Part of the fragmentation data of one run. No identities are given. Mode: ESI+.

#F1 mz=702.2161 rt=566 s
m/z: 184.0741; 223.0646; 225.0454; 281.0532; 285.0111; 299.0633; 339.2913; 341.0193; 355.0714; 356.0717; 359.0304; 371.1020; 429.0896; 563.5421
norm. int.: 57.1; 46.6; 15.3; 19.7; 27.1; 37.7; 34.9; 19.7; 100.0; 36.2; 36.7; 21.2; 16.7; 38.5

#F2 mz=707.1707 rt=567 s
m/z: 85.1016; 184.0744; 185.0779; 223.0640; 308.2991; 339.2896; 340.2926; 355.0735; 356.0721; 357.0695; 563.5413; 564.5453; 565.5509; 707.1708
norm. int.: 5.9; 100.0; 6.0; 7.1; 5.8; 5.9; 7.8; 10.9; 6.4; 17.7; 75.6; 40.3; 9.0; 46.7

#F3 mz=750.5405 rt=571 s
m/z: 120.9667; 164.0089; 184.0740; 185.0774; 307.3003; 337.2751; 570.5248; 577.5222; 606.5547; 613.5573; 694.5172; 707.4988; 708.5045; 750.5414
norm. int.: 12.5; 33.0; 100.0; 11.8; 10.9; 25.0; 26.0; 15.7; 18.2; 45.0; 20.4; 43.6; 17.3; 38.7

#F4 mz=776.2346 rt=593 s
m/z: 184.0738; 223.0639; 281.0509; 285.0101; 299.0632; 341.0190; 355.0714; 356.0711; 357.0684; 359.0300; 371.1011; 372.1023; 429.0907; 591.5351
norm. int.: 86.0; 27.7; 20.3; 19.0; 34.6; 15.7; 100.0; 38.4; 18.1; 28.9; 33.4; 11.2; 20.4; 18.7

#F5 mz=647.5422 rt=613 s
m/z: 264.2685; 266.2795; 282.3151; 284.2958; 447.3815; 634.6512; 644.5189; 644.6181; 645.5078; 645.5439; 647.5443
norm. int.: 2.8; 2.2; 2.9; 6.7; 1.9; 13.6; 3.2; 2.3; 2.3; 4.7; 100.0

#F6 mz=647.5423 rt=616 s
m/z: 264.2691; 265.2828; 266.2842; 284.2943; 302.3045; 368.3892; 375.1770; 535.2966; 586.5076; 616.6391; 634.6516; 644.5263; 645.5225; 647.5422
norm. int.: 9.1; 1.9; 8.8; 7.5; 3.4; 5.1; 1.8; 2.1; 1.8; 1.8; 23.9; 2.6; 3.1; 100.0

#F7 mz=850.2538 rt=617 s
m/z: 223.0644; 281.0525; 285.0109; 299.0625; 341.0194; 355.0708; 356.0717; 357.0690; 359.0300; 371.1031; 372.1020; 429.0891; 430.0901; 445.1211
norm. int.: 23.2; 15.1; 15.0; 27.7; 15.4; 100.0; 37.4; 19.1; 26.3; 34.6; 11.8; 22.6; 9.9; 11.0

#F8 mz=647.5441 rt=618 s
m/z: 250.2527; 264.2689; 265.2755; 266.2869; 278.2849; 284.2964; 302.3056; 312.3227; 368.3878; 634.6511; 644.5654; 645.4465; 645.5292; 647.5396
norm. int.: 2.5; 9.9; 3.3; 9.3; 2.8; 12.0; 5.0; 2.4; 8.4; 25.4; 2.9; 2.4; 3.5; 100.0

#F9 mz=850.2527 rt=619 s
m/z: 223.0642; 281.0518; 285.0119; 299.0632; 341.0191; 355.0712; 356.0709; 357.0707; 359.0300; 360.0311; 371.1015; 372.1036; 429.0879; 430.0901
norm. int.: 21.2; 12.7; 13.0; 30.6; 10.7; 100.0; 27.5; 21.7; 22.7; 10.3; 27.8; 10.6; 23.8; 10.7

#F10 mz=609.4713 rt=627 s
m/z: 195.1004; 277.1383; 283.2638; 309.1734; 323.1428; 351.1713; 563.5555; 606.3735; 606.4701; 607.3101; 607.3994; 607.4594; 609.4702
norm. int.: 3.3; 2.8; 10.5; 3.3; 5.5; 3.5; 4.1; 2.9; 6.1; 5.5; 2.7; 3.5; 100.0

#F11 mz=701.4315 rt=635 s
m/z: 184.0726; 228.1496; 299.0658; 339.2890; 355.0706; 356.0708; 371.1024; 563.5422; 564.5381; 605.5540; 645.3685; 646.3713; 647.3740; 701.4281
norm. int.: 4.1; 3.9; 3.0; 6.4; 7.3; 3.9; 3.1; 10.3; 3.3; 3.8; 100.0; 50.1; 8.0; 6.5

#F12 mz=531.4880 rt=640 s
m/z: 82.9458; 184.0730; 531.4906
norm. int.: 4.9; 4.4; 100.0

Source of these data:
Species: Homo sapiens
Acquired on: maXis
Study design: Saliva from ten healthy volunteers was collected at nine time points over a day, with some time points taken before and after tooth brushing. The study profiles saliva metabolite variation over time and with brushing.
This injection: material: saliva; extract: methanol; time: time point 9
Study: SEED - Saliva Metabolomics
Keywords: SEED, Saliva
